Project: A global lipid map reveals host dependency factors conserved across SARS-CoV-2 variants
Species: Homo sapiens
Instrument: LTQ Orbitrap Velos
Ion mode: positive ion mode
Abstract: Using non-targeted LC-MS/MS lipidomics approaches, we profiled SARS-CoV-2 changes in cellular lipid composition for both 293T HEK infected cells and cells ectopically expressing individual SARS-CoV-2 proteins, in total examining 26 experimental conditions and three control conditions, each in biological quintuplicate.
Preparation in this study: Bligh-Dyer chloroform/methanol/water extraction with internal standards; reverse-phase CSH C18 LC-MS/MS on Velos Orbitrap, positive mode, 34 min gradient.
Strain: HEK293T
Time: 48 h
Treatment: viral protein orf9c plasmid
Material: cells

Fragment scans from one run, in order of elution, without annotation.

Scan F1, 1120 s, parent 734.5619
Strong (over 25%)	184.067	185.060
Weak (up to 25%)	186.089

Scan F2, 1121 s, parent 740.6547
Strong (over 25%)	184.007	185.022
Weak (up to 25%)	722.721	186.002	599.560

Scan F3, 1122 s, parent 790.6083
Strong (over 25%)	184.046	732.538	649.659
Weak (up to 25%)	605.696	524.235	610.821	591.624

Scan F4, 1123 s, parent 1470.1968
Strong (over 25%)	915.584	732.589	738.670
Weak (up to 25%)	746.600	731.984	737.835	916.356	733.467	720.708

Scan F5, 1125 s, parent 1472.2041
Strong (over 25%)	916.687	733.560	917.634	739.679	915.587	734.643	732.540	740.653	738.617
Weak (up to 25%)	747.719	746.662

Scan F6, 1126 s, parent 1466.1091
Strong (over 25%)	733.589	732.573	734.564
Weak (up to 25%)	747.604	746.634	748.636	916.761	1407.109	917.672

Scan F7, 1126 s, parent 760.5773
Strong (over 25%)	184.074
Weak (up to 25%)	577.565	185.078	186.078	701.558	146.982

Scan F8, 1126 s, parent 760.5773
Strong (over 25%)	701.659	184.067
Weak (up to 25%)	185.074	700.761	577.639	186.080

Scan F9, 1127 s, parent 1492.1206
Strong (over 25%)	759.591	733.582	758.568	732.608	760.670	734.595
Weak (up to 25%)	747.542	773.637	748.693	774.708	1433.174	746.629	942.761	731.968	917.722	943.694	916.674	941.627	772.711	754.557	1125.568	915.551

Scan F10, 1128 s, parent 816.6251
Strong (over 25%)	758.617
Weak (up to 25%)	631.603	675.572	757.923	756.661	184.152

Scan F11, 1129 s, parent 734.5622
Strong (over 25%)	184.058	185.063
Weak (up to 25%)	186.032	482.387

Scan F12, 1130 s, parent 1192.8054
Strong (over 25%)	1119.394	1007.424	1063.741	989.737	1045.665	1063.023	1101.748	897.770	1157.852	1062.134
Weak (up to 25%)	841.624	1005.782	259.221	1118.110	895.104	899.741	951.273	839.316	785.584	787.500	843.643	783.468	1121.438	1117.137	1136.898	1061.288	1120.385	801.532	727.299	1068.844	780.584	838.141

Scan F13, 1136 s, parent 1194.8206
Strong (over 25%)	840.895	731.498	729.378	896.957	785.427	784.683	675.463	728.385	619.382
Weak (up to 25%)	563.331	953.156	787.523	899.675	843.511	786.133	783.243	842.071

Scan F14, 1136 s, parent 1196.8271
Strong (over 25%)	564.233	732.422	676.359	563.230	620.296	219.175	733.425	565.236	677.362	619.292	621.299	675.355	901.614	220.179	845.550	789.489
Weak (up to 25%)	731.419	788.483	844.546	900.611	730.296	415.177	416.180	731.300	712.287	787.476	472.243	205.123	471.239	729.295	713.288	528.305	527.302	163.113	843.543	768.353

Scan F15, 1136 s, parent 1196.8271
Strong (over 25%)	786.342	785.269	730.260	841.709	842.512	732.457	729.205	731.394	898.330	676.401	840.738	787.392	897.283	675.399	843.408
Weak (up to 25%)	733.429	899.355	620.316	619.320	563.267	564.261	788.478	844.555	900.599	677.434	954.451	839.749	784.361	783.578	901.633	955.260	728.036	621.279	789.496	896.278	953.742

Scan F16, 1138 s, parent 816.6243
Strong (over 25%)	758.612
Weak (up to 25%)	631.555	675.655	757.898	673.497

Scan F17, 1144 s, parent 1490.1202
Strong (over 25%)	732.517	758.591
Weak (up to 25%)	772.562	746.540	757.987	1431.214	941.795	915.696

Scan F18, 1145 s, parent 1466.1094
Strong (over 25%)	733.621	732.593	734.599
Weak (up to 25%)	747.621	746.602	748.651	916.728	1407.001	915.765	917.751

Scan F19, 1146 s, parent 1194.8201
Strong (over 25%)	785.208	841.161	729.212	731.431	897.081	675.373	619.320	563.264	784.295
Weak (up to 25%)	839.654	787.474	899.625	843.610	728.037	953.560	895.368	783.345	840.268	786.165	952.824	727.004	838.614	842.069	952.024

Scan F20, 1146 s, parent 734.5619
Strong (over 25%)	184.048	185.058
Weak (up to 25%)	186.052

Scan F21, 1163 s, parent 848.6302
Strong (over 25%)	790.662	780.647	789.826
Weak (up to 25%)	605.714	564.436	788.462	747.708	577.702	184.007	565.338	566.387	665.473	830.425	761.606	806.533	631.763	543.450	542.425	548.478	664.730	544.328	455.266

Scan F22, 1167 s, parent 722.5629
Strong (over 25%)	184.074	185.078
Weak (up to 25%)	186.078	722.559

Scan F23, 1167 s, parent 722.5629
Strong (over 25%)	184.010	185.044
Weak (up to 25%)	186.017	598.533

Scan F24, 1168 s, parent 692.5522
Strong (over 25%)	184.074	185.078
Weak (up to 25%)	186.078	692.555

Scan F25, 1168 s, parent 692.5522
Strong (over 25%)	184.032	185.008
Weak (up to 25%)	186.008	452.359	451.318

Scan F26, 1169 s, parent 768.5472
Strong (over 25%)	146.982	184.074	585.487	563.505	709.480
Weak (up to 25%)	627.527	185.077	95.086

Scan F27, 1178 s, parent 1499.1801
Strong (over 25%)	753.620	746.534
Weak (up to 25%)	760.586	767.666	752.748	1440.146	929.525	936.654	747.493

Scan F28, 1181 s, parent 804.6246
Strong (over 25%)	184.074
Weak (up to 25%)	663.534	619.570	605.552

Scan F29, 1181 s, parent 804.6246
Strong (over 25%)	746.652	619.620	605.602	663.619
Weak (up to 25%)	184.091	745.678	761.702

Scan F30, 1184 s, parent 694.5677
Strong (over 25%)	184.074	185.078
Weak (up to 25%)	186.078

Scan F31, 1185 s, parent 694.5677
Strong (over 25%)	184.022	185.018
Weak (up to 25%)	186.012

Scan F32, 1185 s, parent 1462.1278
Strong (over 25%)	716.554	746.607	747.558	717.564
Weak (up to 25%)	761.635	760.548	1403.893	730.600	731.573	745.983	929.602	930.672	900.679	899.706

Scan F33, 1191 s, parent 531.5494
Strong (over 25%)	271.314
Weak (up to 25%)	289.324	259.314

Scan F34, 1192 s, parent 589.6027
Strong (over 25%)	531.379	513.580	265.315
Weak (up to 25%)	533.849	571.759	277.164	181.116	267.281	553.533	218.968	337.248	261.292	172.896	545.641	131.018	435.427	395.381	463.843	543.725

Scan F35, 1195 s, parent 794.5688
Strong (over 25%)	735.761
Weak (up to 25%)	184.064	611.553	734.921

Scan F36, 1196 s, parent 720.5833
Strong (over 25%)	184.074
Weak (up to 25%)	185.078	186.078

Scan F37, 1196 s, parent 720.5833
Strong (over 25%)	184.064	185.081
Weak (up to 25%)	186.076	677.527

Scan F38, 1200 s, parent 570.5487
Strong (over 25%)	272.326	225.198
Weak (up to 25%)	328.408	135.076	149.033	121.145	137.107	158.190	151.122	207.226	125.101	514.586

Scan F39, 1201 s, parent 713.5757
Strong (over 25%)	572.609
Weak (up to 25%)	571.721	570.638

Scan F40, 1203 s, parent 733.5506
Strong (over 25%)	164.009	570.549	592.531	120.967
Weak (up to 25%)	184.074	690.509	448.283	145.998	401.208	733.550	272.298	225.222	419.218	185.078
